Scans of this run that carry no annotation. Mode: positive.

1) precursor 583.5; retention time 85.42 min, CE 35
mz <- c(295.1, 331.1, 360.5, 383.4, 401.2, 417.1, 435.9, 439.5, 457.0, 479.6, 495.5, 502.8, 513.5, 547.2, 561.2, 565.6)
intensity <- c(22, 33, 31, 285, 90, 37, 23, 999, 509, 100, 62, 27, 23, 25, 56, 48)

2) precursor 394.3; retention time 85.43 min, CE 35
mz <- c(154.8, 156.0, 162.8, 195.3, 197.2, 214.4, 289.3, 304.4, 311.1, 323.8, 334.4, 335.2, 341.4, 345.3, 348.3, 350.4, 353.1, 358.7, 376.2, 377.4, 378.4, 394.6)
intensity <- c(137, 136, 73, 84, 54, 158, 135, 80, 68, 180, 119, 107, 208, 55, 292, 221, 353, 65, 999, 204, 78, 135)

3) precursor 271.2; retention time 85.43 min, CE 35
mz <- c(99.2, 109.0, 110.1, 127.0, 127.9, 144.1, 158.2, 170.3, 226.2, 236.1, 241.1, 254.1, 255.2)
intensity <- c(24, 108, 87, 609, 999, 24, 35, 38, 63, 212, 23, 526, 182)

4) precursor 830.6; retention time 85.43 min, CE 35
mz <- c(348.3, 518.4, 566.7, 576.6, 591.3, 677.7, 726.1, 769.9, 770.7, 778.3, 786.9, 794.8, 808.5, 812.0, 812.7)
intensity <- c(125, 339, 116, 107, 141, 355, 830, 260, 231, 538, 363, 249, 212, 999, 135)

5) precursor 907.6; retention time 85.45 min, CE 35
mz <- c(314.3, 419.6, 436.1, 438.2, 453.2, 454.3, 455.3, 456.4, 485.3, 486.6, 551.2, 598.0, 658.2, 666.4, 675.3, 763.3, 785.8, 788.6, 848.0, 852.1, 891.8, 892.6)
intensity <- c(180, 117, 110, 84, 109, 999, 390, 500, 292, 109, 95, 79, 82, 279, 207, 122, 238, 116, 116, 131, 238, 345)

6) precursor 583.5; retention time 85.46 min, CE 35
mz <- c(383.4, 401.0, 411.5, 439.5, 451.1, 457.1, 509.7, 513.7, 564.7, 565.6)
intensity <- c(232, 104, 24, 999, 39, 187, 20, 29, 25, 82)

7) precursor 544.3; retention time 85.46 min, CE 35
mz <- c(184.0, 212.7, 399.5, 400.4, 411.2, 417.3, 450.5, 454.3, 455.2, 484.6, 485.8, 494.8, 500.5, 501.5, 508.2, 525.9, 526.5)
intensity <- c(411, 26, 57, 40, 29, 23, 32, 21, 31, 32, 32, 21, 38, 29, 263, 127, 999)

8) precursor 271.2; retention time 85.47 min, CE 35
mz <- c(98.9, 109.0, 110.0, 127.0, 128.0, 218.2, 226.3, 236.2, 254.1, 255.2)
intensity <- c(47, 35, 73, 938, 999, 50, 30, 274, 574, 61)

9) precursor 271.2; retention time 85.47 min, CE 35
mz <- c(109.0, 127.0, 217.2, 235.2, 253.1)
intensity <- c(82, 999, 21, 252, 367)

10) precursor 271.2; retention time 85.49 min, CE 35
mz <- c(109.1, 126.9, 217.2, 235.2, 253.2)
intensity <- c(85, 999, 24, 272, 341)

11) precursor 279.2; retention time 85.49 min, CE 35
mz <- c(95.1, 109.2, 123.0, 131.2, 137.1, 149.1, 151.0, 159.1, 165.0, 167.1, 173.1, 179.2, 181.3, 195.0, 204.9, 209.0, 219.1, 221.1, 223.3, 237.3, 243.4, 261.2)
intensity <- c(48, 223, 71, 81, 150, 57, 57, 60, 93, 85, 54, 52, 51, 57, 97, 54, 86, 51, 165, 50, 252, 999)

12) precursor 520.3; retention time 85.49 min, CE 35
mz <- c(184.0, 346.5, 349.1, 360.2, 367.4, 372.4, 385.0, 390.7, 461.5, 502.4)
intensity <- c(482, 36, 29, 31, 25, 29, 22, 32, 21, 999)

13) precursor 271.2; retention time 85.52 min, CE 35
mz <- c(109.1, 127.0, 217.1, 235.1, 253.2)
intensity <- c(90, 999, 43, 255, 490)

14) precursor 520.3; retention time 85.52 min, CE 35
mz <- c(184.0, 303.9, 432.4, 450.1, 454.1, 496.1, 502.4)
intensity <- c(880, 21, 32, 50, 25, 37, 999)

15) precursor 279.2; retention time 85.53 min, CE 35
mz <- c(95.0, 108.9, 123.0, 137.1, 148.9, 151.1, 165.0, 166.9, 177.2, 178.9, 187.1, 191.2, 195.2, 204.8, 209.1, 219.0, 221.1, 223.1, 233.1, 237.2, 243.2, 261.2)
intensity <- c(97, 94, 204, 107, 78, 82, 126, 106, 97, 126, 74, 85, 135, 134, 182, 74, 154, 251, 56, 140, 477, 999)

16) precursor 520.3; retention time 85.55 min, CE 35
mz <- c(184.1, 391.6, 501.2, 502.4)
intensity <- c(748, 21, 28, 999)

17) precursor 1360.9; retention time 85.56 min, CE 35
mz <- c(513.5, 546.9, 905.7, 1097.9, 1115.7, 1332.3)
intensity <- c(156, 307, 243, 201, 999, 159)

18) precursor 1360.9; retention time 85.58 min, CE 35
mz <- c(711.5, 756.3, 894.3, 898.1, 1076.3)
intensity <- c(292, 999, 978, 861, 492)

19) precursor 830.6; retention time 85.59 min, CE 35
mz <- c(295.3, 459.3, 494.1, 517.4, 519.5, 520.7, 535.6, 538.3, 622.7, 635.6, 639.5, 659.2, 660.3, 663.1, 669.1, 688.8, 743.1, 749.8, 770.8, 787.5, 794.3, 802.8)
intensity <- c(447, 148, 157, 493, 769, 366, 241, 195, 234, 271, 225, 373, 215, 340, 176, 168, 497, 109, 502, 183, 167, 999)

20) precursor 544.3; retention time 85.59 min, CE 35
mz <- c(181.2, 184.1, 301.0, 455.7, 456.8, 457.5, 462.8, 473.5, 484.0, 485.1, 487.4, 488.3, 496.1, 497.3, 499.2, 501.4, 506.2, 506.8, 508.4, 525.7, 526.5, 527.7)
intensity <- c(24, 471, 35, 49, 74, 40, 49, 26, 47, 87, 26, 28, 49, 24, 26, 34, 43, 35, 551, 130, 999, 26)

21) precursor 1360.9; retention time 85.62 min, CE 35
mz <- c(425.0, 941.1, 1343.0, 1355.7)
intensity <- c(350, 521, 855, 999)

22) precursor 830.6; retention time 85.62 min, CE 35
mz <- c(279.1, 405.4, 432.7, 537.4, 540.2, 558.3, 700.5, 760.7, 785.6, 786.5, 812.5, 813.4)
intensity <- c(158, 106, 151, 71, 43, 176, 169, 59, 65, 313, 999, 106)

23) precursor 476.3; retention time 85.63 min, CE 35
mz <- c(341.2, 391.2, 415.4, 433.3, 441.2, 444.2, 458.3, 459.1)
intensity <- c(57, 22, 661, 999, 32, 27, 330, 22)

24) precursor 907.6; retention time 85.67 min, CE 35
mz <- c(313.4, 436.3, 454.2, 761.5)
intensity <- c(168, 207, 999, 22)

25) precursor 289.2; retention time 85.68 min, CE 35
mz <- c(145.2, 161.0, 165.4, 169.1, 201.1, 205.2, 215.3, 227.2, 271.3, 272.1)
intensity <- c(650, 659, 487, 299, 375, 468, 300, 705, 999, 262)

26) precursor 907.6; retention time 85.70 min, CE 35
mz <- c(282.3, 313.3, 436.2, 454.2, 454.8, 777.3, 845.2, 888.6)
intensity <- c(37, 127, 227, 999, 72, 33, 39, 27)

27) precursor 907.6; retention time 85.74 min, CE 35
mz <- c(275.1, 313.4, 436.0, 454.3, 762.5, 846.5)
intensity <- c(44, 44, 145, 999, 41, 72)

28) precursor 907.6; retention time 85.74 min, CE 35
mz <- c(313.1, 314.5, 372.0, 393.5, 394.7, 436.3, 437.3, 454.2, 455.3, 694.6, 786.4, 853.2, 873.3, 889.6, 890.6)
intensity <- c(97, 58, 26, 23, 22, 219, 73, 999, 309, 30, 32, 45, 32, 42, 25)

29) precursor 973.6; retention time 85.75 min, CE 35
mz <- c(296.4, 431.0, 462.5, 498.6, 519.6, 533.6, 563.1, 638.0, 647.6, 789.3, 836.5, 851.6, 894.1, 912.5, 917.0, 937.1)
intensity <- c(799, 409, 268, 690, 181, 199, 231, 162, 105, 214, 263, 881, 141, 999, 559, 173)

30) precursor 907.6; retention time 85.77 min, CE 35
mz <- c(313.2, 314.4, 393.4, 436.2, 437.2, 454.2, 455.3, 683.2, 715.8, 733.5, 758.7, 787.4, 803.5, 847.6, 873.5, 888.9, 890.9)
intensity <- c(239, 108, 22, 157, 126, 999, 364, 26, 31, 25, 28, 29, 21, 47, 26, 46, 54)

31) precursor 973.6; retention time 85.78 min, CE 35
mz <- c(455.3, 585.2, 626.8, 714.5, 771.2, 823.6, 832.8, 851.2, 888.5, 897.2, 907.1, 912.3, 941.6, 953.6, 955.2)
intensity <- c(243, 384, 563, 162, 999, 791, 583, 711, 178, 338, 258, 516, 754, 601, 617)

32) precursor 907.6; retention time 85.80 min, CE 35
mz <- c(297.0, 313.4, 314.4, 418.6, 436.3, 437.4, 454.2, 455.2, 520.0, 672.5, 687.5, 713.4, 766.7, 864.7, 890.1)
intensity <- c(45, 175, 101, 29, 100, 140, 847, 999, 40, 67, 21, 52, 32, 22, 31)

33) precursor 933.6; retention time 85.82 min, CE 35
mz <- c(339.4, 418.8, 454.5, 462.4, 480.2, 506.9, 539.6, 625.2, 684.6, 731.5, 742.5, 744.7, 796.6, 819.3, 837.3, 865.7, 871.4, 879.6, 885.0, 891.0, 915.1, 918.9)
intensity <- c(410, 48, 350, 87, 999, 43, 29, 29, 43, 103, 70, 49, 179, 29, 52, 61, 37, 77, 76, 91, 91, 106)

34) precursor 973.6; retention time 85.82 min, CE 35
mz <- c(669.4, 765.8, 854.6, 894.3, 896.9, 912.5)
intensity <- c(374, 340, 270, 515, 724, 999)

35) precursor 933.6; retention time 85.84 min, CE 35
mz <- c(313.3, 324.2, 339.2, 441.5, 454.3, 462.4, 480.3, 577.5, 599.6, 635.3, 737.4, 783.4, 822.9, 833.3, 870.7, 887.3, 894.0, 895.2, 901.4)
intensity <- c(168, 43, 544, 215, 419, 100, 999, 139, 123, 89, 185, 40, 43, 47, 108, 119, 318, 78, 119)

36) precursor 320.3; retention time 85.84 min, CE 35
mz <- c(108.0, 122.1, 131.2, 147.2, 166.1, 250.1, 274.4, 277.3, 279.2, 291.3, 292.4, 302.3, 303.3)
intensity <- c(30, 33, 22, 21, 30, 89, 23, 58, 29, 38, 114, 999, 24)

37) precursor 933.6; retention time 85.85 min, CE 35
mz <- c(316.5, 339.4, 340.3, 454.4, 455.2, 480.3, 481.2, 616.5, 677.0, 683.5, 721.3, 727.6, 728.9, 744.6, 772.2, 778.2, 795.3, 860.2, 871.9, 916.9)
intensity <- c(127, 87, 279, 203, 336, 999, 410, 91, 111, 141, 168, 108, 129, 57, 72, 280, 57, 129, 48, 118)

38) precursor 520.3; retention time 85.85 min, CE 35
mz <- c(184.1, 185.2, 186.0, 337.4, 347.3, 377.9, 397.5, 417.0, 432.6, 437.6, 453.3, 476.5, 477.5, 478.4, 503.5, 504.4)
intensity <- c(435, 100, 122, 857, 39, 28, 23, 22, 27, 30, 29, 24, 41, 58, 512, 999)

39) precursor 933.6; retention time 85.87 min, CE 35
mz <- c(339.4, 411.6, 436.0, 453.7, 454.3, 480.3, 551.1, 604.5, 637.6, 742.4, 752.7, 765.9, 780.1, 804.0, 844.5, 850.7, 859.4, 872.5, 898.8, 900.6, 915.5, 916.4)
intensity <- c(125, 31, 109, 45, 409, 999, 99, 43, 154, 123, 140, 109, 37, 35, 88, 324, 110, 33, 86, 41, 152, 103)

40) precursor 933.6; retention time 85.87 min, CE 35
mz <- c(339.4, 340.4, 454.0, 455.1, 480.2, 481.3, 697.2, 761.0, 794.8, 811.0, 820.4, 842.6, 897.9, 898.8, 906.8, 917.1)
intensity <- c(365, 149, 291, 83, 999, 754, 97, 310, 160, 204, 203, 495, 160, 79, 138, 431)

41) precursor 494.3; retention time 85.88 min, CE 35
mz <- c(166.1, 184.1, 406.7, 476.4, 477.3, 485.3)
intensity <- c(22, 132, 21, 999, 33, 20)

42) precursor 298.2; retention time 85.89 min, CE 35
mz <- c(93.0, 174.0, 196.0, 210.2, 222.2, 226.2, 227.9, 234.1, 244.1, 262.3, 280.2)
intensity <- c(22, 54, 33, 28, 24, 49, 47, 21, 80, 134, 999)

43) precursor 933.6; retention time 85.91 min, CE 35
mz <- c(285.3, 295.2, 339.3, 340.3, 359.3, 454.5, 480.2, 481.3, 607.7, 818.9, 829.2, 830.6, 846.0, 854.7, 870.6, 872.2, 873.7, 876.8, 879.1, 890.7, 898.8, 916.9)
intensity <- c(109, 88, 215, 476, 94, 80, 999, 285, 144, 171, 79, 76, 87, 173, 233, 187, 88, 232, 61, 81, 62, 80)

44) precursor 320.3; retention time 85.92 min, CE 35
mz <- c(136.0, 143.0, 166.1, 169.1, 237.7, 245.2, 250.2, 274.3, 279.2, 291.2, 292.1, 302.2, 303.4, 311.3)
intensity <- c(33, 39, 20, 21, 23, 23, 104, 52, 27, 38, 25, 999, 45, 28)

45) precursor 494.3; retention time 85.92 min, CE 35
mz <- c(184.1, 415.0, 447.6, 476.4, 484.6, 485.3)
intensity <- c(155, 40, 20, 999, 31, 38)

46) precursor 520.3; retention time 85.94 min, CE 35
mz <- c(184.1, 502.4)
intensity <- c(818, 999)

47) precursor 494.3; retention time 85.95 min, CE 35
mz <- c(184.1, 436.3, 476.5)
intensity <- c(534, 280, 999)

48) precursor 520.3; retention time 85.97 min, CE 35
mz <- c(184.0, 502.4)
intensity <- c(649, 999)

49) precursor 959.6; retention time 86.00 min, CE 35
mz <- c(339.5, 340.5, 463.2, 471.2, 480.3, 481.3, 541.8, 655.7, 807.6, 826.0, 838.5, 842.3, 924.4, 928.9)
intensity <- c(514, 699, 142, 50, 999, 840, 84, 236, 91, 99, 24, 27, 161, 68)

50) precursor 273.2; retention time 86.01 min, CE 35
mz <- c(75.4, 84.0, 120.7, 129.2, 136.8, 147.3, 157.2, 165.0, 215.0, 216.2, 225.0, 226.9, 229.1, 255.1, 256.0)
intensity <- c(103, 33, 180, 106, 23, 59, 23, 79, 67, 39, 46, 133, 37, 999, 61)

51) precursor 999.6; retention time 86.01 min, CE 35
mz <- c(402.5, 423.1, 501.7, 695.3, 798.9, 877.7, 907.6, 938.1, 938.7, 982.0)
intensity <- c(448, 335, 490, 627, 256, 577, 128, 569, 999, 555)

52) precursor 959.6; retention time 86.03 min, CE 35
mz <- c(338.8, 339.5, 340.2, 462.1, 480.3, 481.2, 542.4, 582.4, 659.5, 807.6, 838.9, 842.6, 900.2, 925.2, 939.3, 942.3)
intensity <- c(127, 315, 330, 36, 999, 515, 39, 46, 55, 25, 53, 32, 76, 37, 32, 35)

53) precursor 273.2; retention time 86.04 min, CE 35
mz <- c(83.8, 161.1, 185.2, 189.2, 213.2, 237.1, 254.4, 255.1)
intensity <- c(67, 87, 34, 65, 47, 23, 56, 999)

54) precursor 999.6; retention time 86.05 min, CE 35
mz <- c(558.6, 611.7, 613.0, 730.5, 855.5, 938.4, 963.4, 981.3)
intensity <- c(374, 497, 379, 137, 350, 258, 999, 480)

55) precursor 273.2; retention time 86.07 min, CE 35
mz <- c(95.1, 106.9, 110.9, 151.2, 152.9, 181.1, 183.4, 203.1, 211.3, 217.2, 236.9, 255.2)
intensity <- c(65, 31, 22, 34, 53, 67, 42, 26, 48, 30, 79, 999)

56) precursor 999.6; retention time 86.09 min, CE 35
mz <- c(390.9, 499.7, 621.6, 661.3, 740.2, 851.2, 851.9, 853.4, 914.4, 919.4, 937.4, 938.4, 956.7, 963.1, 965.7, 981.1)
intensity <- c(535, 245, 221, 127, 135, 230, 119, 456, 72, 243, 625, 999, 402, 120, 227, 530)

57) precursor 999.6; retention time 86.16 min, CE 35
mz <- c(372.3, 460.0, 558.8, 582.1, 768.1, 808.6, 812.3, 816.3, 878.5, 904.4, 918.0, 939.5, 954.1, 959.0, 967.6, 976.6)
intensity <- c(261, 405, 52, 74, 95, 88, 417, 238, 312, 471, 999, 774, 326, 245, 426, 196)

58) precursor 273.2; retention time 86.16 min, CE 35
mz <- c(79.4, 129.9, 169.2, 197.1, 207.2, 228.3, 239.2, 246.2, 253.7, 256.2, 257.0)
intensity <- c(80, 75, 97, 96, 119, 135, 169, 226, 498, 999, 373)

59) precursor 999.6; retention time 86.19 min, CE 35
mz <- c(444.8, 736.5, 815.4, 939.4)
intensity <- c(460, 235, 999, 432)

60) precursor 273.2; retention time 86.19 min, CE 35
mz <- c(79.2, 134.0, 137.0, 150.2, 161.1, 167.3, 183.1, 185.2, 187.0, 201.2, 212.0, 217.1, 228.1, 229.1, 230.3, 233.3, 239.7, 243.1, 246.1, 256.1, 257.0, 258.1)
intensity <- c(61, 76, 27, 67, 45, 57, 41, 68, 89, 33, 37, 48, 203, 88, 45, 39, 99, 25, 46, 999, 260, 65)

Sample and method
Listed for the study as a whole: food metagenome, blank sample
MS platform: LTQ-FT (Thermo Fisher Scientific)
Sample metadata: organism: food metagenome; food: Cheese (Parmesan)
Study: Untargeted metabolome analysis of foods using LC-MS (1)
